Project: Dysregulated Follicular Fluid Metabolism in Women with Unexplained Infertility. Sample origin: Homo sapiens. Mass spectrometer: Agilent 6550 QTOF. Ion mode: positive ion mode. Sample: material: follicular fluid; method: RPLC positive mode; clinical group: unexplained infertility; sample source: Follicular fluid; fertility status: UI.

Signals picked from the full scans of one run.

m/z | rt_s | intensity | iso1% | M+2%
157.1227 | 173 | 1.2e3 | - | -
293.1092 | 173 | 1.2e3 | - | -
274.2111 | 173 | 1.1e3 | - | -
101.0952 | 173 | 9.9e2 | - | -
348.1423 | 173 | 9.4e2 | - | -
134.0950 | 173 | 7.7e2 | - | -
295.1152 | 173 | 7.5e2 | - | -
323.1497 | 173 | 7.1e2 | - | -
143.1175 | 176 | 1.4e4 | - | -
256.1531 | 176 | 1.3e4 | 18 | -
142.1216 | 176 | 8.8e3 | - | -
133.0845 | 176 | 4.9e3 | - | -
181.1336 | 176 | 2.5e3 | - | -
245.0945 | 176 | 2.4e3 | - | -
292.1165 | 176 | 1.5e3 | - | -
274.1624 | 176 | 1.5e3 | - | -
259.0847 | 176 | 1.0e3 | - | -
250.1426 | 176 | 1.0e3 | - | -
350.1600 | 176 | 9.5e2 | - | -
293.1724 | 176 | 8.7e2 | - | -
292.1483 | 176 | 8.3e2 | - | -
235.0737 | 176 | 7.9e2 | - | -
119.0485 | 176 | 7.6e2 | - | -
351.1571 | 176 | 7.3e2 | - | -
332.1497 | 176 | 7.1e2 | - | -
230.0853 | 176 | 6.7e2 | - | -
157.0161 | 176 | 6.3e2 | - | -
322.1655 | 176 | 6.1e2 | - | -
269.1560 | 179 | 2.7e3 | - | -
223.0961 | 179 | 2.6e3 | - | -
174.1111 | 179 | 2.3e3 | - | -
221.0792 | 179 | 2.2e3 | - | -
236.1274 | 179 | 2.0e3 | - | -
105.0354 | 179 | 2.0e3 | - | -
190.1421 | 179 | 1.7e3 | - | -
206.0839 | 179 | 1.6e3 | - | -
226.1051 | 179 | 1.5e3 | - | -
246.1684 | 179 | 1.3e3 | - | -
265.1457 | 179 | 9.8e2 | - | -
391.2817 | 179 | 8.1e2 | - | -
